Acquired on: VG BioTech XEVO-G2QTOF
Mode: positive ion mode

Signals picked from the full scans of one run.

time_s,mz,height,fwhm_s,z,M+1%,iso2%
284,236.167,3.8e2,1,-,-,-
284,130.966,5.8e2,3,-,-,-
284,154.990,2.7e2,1,-,-,-
285,171.991,3.0e2,1,-,-,-
285,279.096,2.9e2,1,-,-,-
285,575.166,4.9e2,1,-,-,-
285,199.987,2.7e2,1,-,-,-
285,159.965,2.7e2,1,-,-,-
285,647.120,4.9e2,3,-,-,-
285,205.123,3.7e2,2,-,-,-
286,182.988,3.2e2,1,-,-,-
286,128.952,2.9e2,2,-,-,-
286,199.990,3.4e2,2,-,-,-
287,130.007,3.0e2,1,-,-,-
287,207.062,4.1e2,1,-,-,-
287,112.021,3.1e2,1,-,-,-
288,199.988,3.3e2,2,-,-,-
288,154.989,2.7e2,0,-,-,-
288,113.964,2.7e2,2,-,-,-
288,128.950,2.9e2,2,-,-,-
288,647.124,3.8e2,2,1,26,-
288,182.985,3.7e2,1,-,-,-
289,141.958,4.4e2,1,-,-,-
289,158.004,3.9e2,1,-,-,-
289,112.017,4.8e2,1,-,-,-
289,130.966,5.2e2,4,-,-,-
290,130.964,5.6e2,1,-,-,-
290,113.964,3.6e2,0,-,-,-
290,236.168,3.7e2,3,-,-,-
291,207.066,5.1e2,5,1,23,-
291,171.150,3.0e2,1,-,-,-
291,647.121,4.4e2,2,1,46,-
292,169.978,3.3e2,6,-,-,-
292,184.983,2.6e2,2,-,-,-
292,163.112,3.4e2,2,-,-,-
292,128.951,4.2e2,1,-,-,-
292,191.143,3.7e2,3,-,-,-
292,171.993,3.3e2,1,-,-,-
293,182.982,3.6e2,1,-,-,-
293,130.966,5.7e2,3,-,-,-
293,182.985,4.0e2,1,-,-,-
294,236.165,2.9e2,1,-,-,-
294,113.963,3.6e2,2,-,-,-
294,199.987,3.5e2,2,-,-,-
294,171.991,2.8e2,3,-,-,-
294,575.175,3.5e2,2,-,-,-
295,141.958,4.6e2,1,-,-,-
295,154.991,3.3e2,2,-,-,-
295,159.963,2.8e2,3,-,-,-
295,631.141,2.7e2,1,-,-,-
295,809.316,4.3e2,1,-,-,-
295,575.172,3.4e2,2,-,-,-
296,647.111,5.9e2,2,-,-,-
296,592.176,5.7e2,2,1,42,-
296,646.098,3.2e2,1,-,-,-
296,809.323,5.5e2,1,-,-,-
296,182.985,5.1e2,7,-,-,-
296,631.149,4.1e2,1,-,-,-
296,236.168,3.5e2,1,-,-,-
296,793.328,5.6e2,2,-,-,-
296,111.520,3.0e2,2,-,-,-
297,158.005,2.9e2,1,-,-,-
297,191.142,3.8e2,2,-,-,-
297,793.352,3.3e2,1,-,-,-
297,128.950,4.0e2,2,-,-,-
297,747.325,3.5e2,1,-,-,-
297,113.966,3.0e2,1,-,-,-
297,793.315,2.8e2,1,-,-,-
297,457.209,4.0e2,1,-,-,-
298,191.145,3.7e2,2,-,-,-
298,335.060,3.8e2,1,-,-,-
298,169.973,2.7e2,1,-,-,-
298,209.154,4.2e2,2,-,-,-
298,169.978,2.8e2,4,-,-,-
298,159.964,2.9e2,2,-,-,-
299,199.988,2.9e2,1,-,-,-
299,457.201,2.9e2,1,-,-,-
299,647.132,2.7e2,1,-,-,-
300,171.151,2.8e2,1,-,-,-
301,128.950,3.1e2,3,-,-,-
301,154.990,2.9e2,1,-,-,-
301,112.017,5.4e2,1,-,-,-
301,199.987,4.3e2,1,-,-,-
301,439.190,3.3e2,1,-,-,-
302,439.197,5.6e2,1,-,-,-
302,457.203,5.4e2,2,-,-,-
302,207.159,6.0e2,3,-,-,-
302,113.960,3.8e2,1,-,-,-
302,130.007,2.6e2,1,-,-,-
303,439.192,5.5e2,1,1,27,-
303,141.956,2.7e2,1,-,-,-
303,113.964,3.4e2,1,-,-,-
303,137.988,2.7e2,3,-,-,-
303,133.101,3.6e2,3,-,-,-
303,184.985,2.9e2,1,-,-,-
304,335.060,4.1e2,2,-,-,-
304,159.963,3.0e2,2,-,-,-
304,439.203,2.8e2,1,-,-,-
304,159.966,2.8e2,1,-,-,-
304,207.065,3.4e2,3,-,-,-
305,156.964,3.0e2,1,-,-,-
305,154.991,3.7e2,2,-,-,-
305,128.950,3.4e2,1,-,-,-
305,110.520,2.8e2,1,-,-,-
306,207.140,3.0e2,0,-,-,-
306,512.203,3.1e2,2,-,-,-
307,154.988,4.1e2,0,-,-,-
307,573.266,3.4e2,3,-,-,-
307,647.126,2.8e2,4,-,-,-
307,635.275,6.4e2,2,-,-,-
307,199.987,3.9e2,2,-,-,-
307,169.977,3.6e2,4,-,-,-
307,207.136,3.1e2,2,-,-,-
308,207.063,3.2e2,3,-,-,-
308,369.119,4.9e2,2,-,-,-
308,182.985,4.8e2,3,-,-,-
309,192.051,3.3e2,3,-,-,-
309,111.522,2.7e2,3,-,-,-
309,335.059,3.4e2,1,-,-,-
309,355.113,2.7e2,1,-,-,-
309,171.149,6.0e2,1,-,-,-
310,337.105,2.9e2,1,-,-,-
310,355.118,4.4e2,2,-,-,-
310,171.145,4.1e2,0,-,-,-
310,154.991,3.5e2,2,-,-,-
310,199.986,3.6e2,3,-,-,-
311,337.109,2.7e2,2,-,-,-
311,182.984,4.1e2,2,-,-,-
311,207.059,2.9e2,1,-,-,-
311,369.114,5.3e2,2,-,-,-
312,191.141,2.9e2,1,-,-,-
312,128.950,3.6e2,5,-,-,-
312,156.965,3.0e2,1,-,-,-
312,207.065,3.9e2,3,-,-,-
312,647.118,3.2e2,2,-,-,-
312,171.151,3.3e2,1,-,-,-
313,369.118,4.8e2,1,-,-,-
313,191.144,3.6e2,1,-,-,-
313,171.992,3.4e2,1,-,-,-
313,137.986,3.0e2,1,-,-,-
313,112.020,4.8e2,1,-,-,-
314,207.068,2.8e2,1,-,-,-
314,113.963,3.0e2,1,-,-,-
314,141.957,4.3e2,2,-,-,-
315,159.970,2.8e2,1,-,-,-
315,336.108,3.2e2,1,-,-,-
316,128.950,3.9e2,1,-,-,-
316,342.261,2.7e2,1,-,-,-
316,336.104,4.4e2,2,1,24,-
316,199.986,3.0e2,1,-,-,-
316,154.990,4.0e2,1,-,-,-
317,543.205,4.2e2,1,1,27,-
317,113.963,3.9e2,1,-,-,-
317,111.521,3.0e2,1,-,-,-
317,336.108,3.0e2,1,-,-,-
317,128.954,2.9e2,0,-,-,-
317,176.970,2.8e2,1,-,-,-
317,252.109,2.8e2,1,-,-,-
318,323.252,2.9e2,1,-,-,-
318,141.960,2.7e2,1,-,-,-
318,369.112,3.7e2,2,-,-,-
318,184.986,2.9e2,3,-,-,-
318,208.069,2.7e2,1,-,-,-
318,823.338,3.2e2,1,-,-,-
318,592.171,3.2e2,1,-,-,-
318,182.981,2.9e2,1,-,-,-
318,575.174,5.0e2,2,-,-,-
318,138.127,3.1e2,1,-,-,-
318,398.163,5.2e2,2,-,-,-
318,159.967,3.5e2,2,-,-,-
319,503.316,2.8e2,2,-,-,-
319,171.995,2.9e2,4,-,-,-
319,171.148,3.4e2,1,-,-,-
319,156.965,3.0e2,1,-,-,-
319,159.961,2.9e2,2,-,-,-
319,128.950,4.0e2,3,-,-,-
319,182.982,3.9e2,1,-,-,-
319,113.963,3.6e2,4,-,-,-
320,182.985,5.1e2,1,-,-,-
320,236.111,3.2e2,1,-,-,-
321,199.987,3.6e2,3,-,-,-
321,191.144,2.8e2,1,-,-,-
321,182.988,4.7e2,1,-,-,-
321,110.522,3.8e2,1,-,-,-
322,130.009,2.8e2,1,-,-,-
322,184.984,3.2e2,1,-,-,-
323,207.066,3.0e2,1,-,-,-
323,171.993,3.9e2,1,-,-,-
323,323.255,2.8e2,1,1,21,-
323,575.175,3.8e2,2,-,-,-
323,182.989,3.9e2,1,-,-,-
324,141.958,4.6e2,4,-,-,-
324,158.003,4.0e2,2,-,-,-
324,279.093,2.9e2,2,-,-,-
324,182.984,5.3e2,2,-,-,-
324,323.257,3.7e2,2,-,-,-
324,199.987,4.0e2,1,-,-,-
325,503.319,2.9e2,1,-,-,-
325,209.152,4.7e2,1,-,-,-
325,184.984,3.0e2,1,-,-,-
325,159.966,2.9e2,2,-,-,-
325,154.990,3.6e2,3,-,-,-
325,335.056,3.0e2,1,-,-,-
326,207.065,2.7e2,3,-,-,-
326,182.987,4.9e2,1,-,-,-
326,209.154,3.1e2,1,-,-,-
327,163.113,3.6e2,1,-,-,-
327,335.058,3.1e2,0,-,-,-
327,158.005,3.1e2,1,-,-,-
327,189.089,3.0e2,1,-,-,-
327,186.983,2.8e2,1,-,-,-
327,189.092,3.1e2,2,-,-,-
327,128.950,5.2e2,1,-,-,-
327,179.107,4.9e2,3,-,-,-
328,207.101,3.1e2,1,-,-,-
328,560.236,2.7e2,2,-,-,-
328,421.181,5.1e2,1,1,28,-
328,526.203,4.9e2,1,1,27,-
328,544.210,6.1e2,2,-,-,-
328,133.100,4.2e2,2,-,-,-
328,171.995,3.0e2,1,-,-,-
329,141.957,2.7e2,0,-,-,-
329,596.117,5.1e2,2,-,-,-
329,507.187,3.9e2,2,-,-,-
329,421.185,6.2e2,2,-,-,-
329,137.094,2.9e2,1,-,-,-
329,335.063,2.8e2,1,-,-,-
329,581.163,3.9e2,3,-,-,-
329,403.169,2.9e2,1,-,-,-
329,179.103,2.8e2,1,-,-,-
330,111.522,3.0e2,1,-,-,-
330,184.988,2.7e2,1,-,-,-
330,113.962,2.9e2,2,-,-,-
331,169.976,3.1e2,2,-,-,-
331,171.150,2.9e2,1,-,-,-
332,171.993,4.0e2,3,-,-,-
332,113.964,3.9e2,1,-,-,-
332,158.003,5.6e2,1,-,-,-
332,199.989,3.6e2,3,-,-,-
332,130.007,2.7e2,1,-,-,-
333,154.992,3.2e2,1,-,-,-
333,207.139,2.8e2,1,-,-,-
333,199.986,3.7e2,0,-,-,-
334,128.950,3.7e2,1,-,-,-
334,169.977,2.8e2,1,-,-,-
334,130.009,2.8e2,1,-,-,-
334,541.185,2.8e2,1,-,-,-
334,207.137,3.0e2,1,-,-,-
334,559.201,6.5e2,3,-,-,-
334,182.986,5.7e2,1,-,-,-
335,141.958,4.3e2,3,-,-,-
335,184.984,2.7e2,3,-,-,-
335,182.982,2.7e2,1,-,-,-
335,169.974,2.9e2,1,-,-,-
336,182.986,5.0e2,3,-,-,-
336,154.990,4.3e2,2,-,-,-
336,158.002,4.8e2,4,-,-,-
337,171.149,3.9e2,1,-,-,-
337,159.965,3.0e2,2,-,-,-
338,171.146,2.7e2,0,-,-,-
338,156.966,3.3e2,1,-,-,-
339,154.989,4.0e2,2,-,-,-
339,146.064,3.8e2,3,-,-,-
339,171.992,5.0e2,1,-,-,-
339,199.987,4.0e2,2,-,-,-
339,110.520,2.8e2,2,-,-,-
339,182.984,5.4e2,2,-,-,-
340,154.986,3.0e2,0,-,-,-
341,169.977,3.2e2,1,-,-,-
341,663.261,4.1e2,2,-,-,-
341,191.141,3.4e2,3,-,-,-
341,171.992,3.2e2,1,-,-,-
341,159.965,3.0e2,1,-,-,-
341,112.519,2.8e2,1,-,-,-
341,154.989,4.7e2,1,-,-,-
341,199.989,3.6e2,2,-,-,-
342,171.993,3.4e2,2,-,-,-
342,137.987,3.0e2,1,-,-,-
342,110.520,2.7e2,1,-,-,-
342,141.958,4.8e2,7,-,-,-
342,199.991,3.0e2,1,-,-,-
342,113.963,3.2e2,3,-,-,-
343,159.964,3.2e2,1,-,-,-
343,182.985,5.3e2,3,-,-,-
343,156.967,3.1e2,2,-,-,-
343,169.976,2.9e2,2,-,-,-
344,128.951,4.4e2,4,-,-,-
344,137.988,2.9e2,3,-,-,-
346,184.983,2.8e2,2,-,-,-
348,130.007,3.0e2,2,-,-,-
348,199.987,4.1e2,6,-,-,-
348,159.966,3.0e2,1,-,-,-
348,141.960,3.4e2,0,-,-,-
349,171.992,4.3e2,1,-,-,-
349,128.950,4.0e2,1,-,-,-
350,314.213,3.1e2,1,-,-,-
350,110.522,2.7e2,1,-,-,-
350,113.963,3.7e2,2,-,-,-
351,159.966,3.1e2,1,-,-,-
352,141.958,5.2e2,2,-,-,-
352,171.994,4.0e2,3,-,-,-
352,182.985,4.8e2,4,-,-,-
352,169.976,4.0e2,3,-,-,-
353,169.976,3.9e2,5,-,-,-
353,184.986,3.1e2,1,-,-,-
353,156.966,3.1e2,4,-,-,-
353,110.519,3.0e2,0,-,-,-
353,223.987,2.7e2,1,-,-,-
354,111.522,3.5e2,1,-,-,-
354,158.002,3.9e2,7,-,-,-
354,207.067,3.9e2,3,-,-,-
354,184.983,3.8e2,1,-,-,-
354,154.990,4.0e2,1,-,-,-
354,158.005,3.7e2,2,-,-,-
355,113.963,3.8e2,2,-,-,-
355,128.950,4.6e2,3,-,-,-
356,154.989,3.2e2,2,-,-,-
356,159.966,3.0e2,0,-,-,-
357,169.980,2.9e2,1,-,-,-
357,137.988,2.7e2,1,-,-,-
357,184.986,2.9e2,1,-,-,-
357,130.008,2.8e2,1,-,-,-
358,171.149,3.1e2,4,-,-,-
358,171.992,3.5e2,4,-,-,-
358,137.985,2.8e2,2,-,-,-
358,199.988,4.9e2,3,1,22,-
358,154.991,3.6e2,2,-,-,-
359,169.976,3.1e2,1,-,-,-
359,279.093,2.6e2,1,-,-,-
359,199.984,2.7e2,1,-,-,-
360,110.520,3.1e2,0,-,-,-
360,169.979,3.2e2,1,-,-,-
360,130.007,3.2e2,2,-,-,-
360,184.986,3.6e2,1,-,-,-
360,141.958,5.2e2,2,-,-,-
361,154.989,3.9e2,4,-,-,-
361,159.966,3.7e2,1,-,-,-
361,111.519,3.6e2,1,-,-,-
361,156.966,2.8e2,2,-,-,-
361,154.993,3.0e2,1,-,-,-
361,199.989,3.3e2,1,-,-,-
362,171.150,3.1e2,2,-,-,-
362,111.523,2.7e2,1,-,-,-
362,169.975,3.3e2,1,-,-,-
362,169.979,3.6e2,1,-,-,-
362,199.986,5.1e2,2,-,-,-
362,110.519,3.4e2,0,-,-,-
363,141.958,4.8e2,3,-,-,-
363,171.997,3.4e2,1,-,-,-
363,111.522,2.8e2,1,-,-,-
364,112.519,2.8e2,1,-,-,-
365,182.985,5.0e2,5,-,-,-
365,159.962,2.9e2,2,-,-,-
365,159.966,2.8e2,1,-,-,-
365,156.970,2.8e2,1,-,-,-
365,111.519,3.0e2,1,-,-,-
365,171.993,4.1e2,2,-,-,-
365,219.172,3.3e2,2,-,-,-
365,113.964,2.9e2,3,-,-,-
366,113.961,2.8e2,1,-,-,-
366,154.994,2.8e2,1,-,-,-
367,182.985,5.2e2,4,-,-,-
367,158.002,4.7e2,5,-,-,-
367,137.987,3.0e2,4,-,-,-
367,111.520,2.9e2,1,-,-,-
367,156.964,2.7e2,1,-,-,-
367,264.231,2.9e2,1,-,-,-
367,139.987,2.7e2,3,-,-,-
368,171.997,3.0e2,1,-,-,-
368,169.980,3.7e2,2,-,-,-
369,199.987,4.9e2,4,-,-,-
369,184.987,3.6e2,2,-,-,-
369,113.965,3.0e2,2,-,-,-
369,159.963,2.8e2,2,-,-,-
370,169.977,3.2e2,1,-,-,-
370,184.983,3.2e2,0,-,-,-
371,110.521,3.0e2,1,-,-,-
371,182.984,5.6e2,1,-,-,-
371,154.990,4.2e2,5,-,-,-
372,156.967,3.2e2,4,-,-,-
372,113.963,3.3e2,2,-,-,-
372,159.965,3.6e2,1,-,-,-
372,110.521,4.3e2,1,-,-,-
372,154.990,4.3e2,2,-,-,-
373,163.039,4.8e2,3,-,-,-
373,199.989,4.2e2,1,-,-,-
373,158.004,4.3e2,2,-,-,-
373,171.151,2.8e2,2,-,-,-
373,137.990,3.2e2,1,-,-,-
373,159.959,3.1e2,1,-,-,-
374,171.991,3.3e2,1,-,-,-
374,158.001,3.2e2,1,-,-,-
374,113.964,3.2e2,5,-,-,-
374,184.986,4.5e2,5,-,-,-
374,128.951,6.0e2,1,-,-,-
374,141.959,5.6e2,1,-,-,-
374,199.988,4.3e2,2,-,-,-
375,169.978,4.0e2,1,-,-,-
375,111.520,2.8e2,1,-,-,-
375,156.965,3.2e2,1,-,-,-
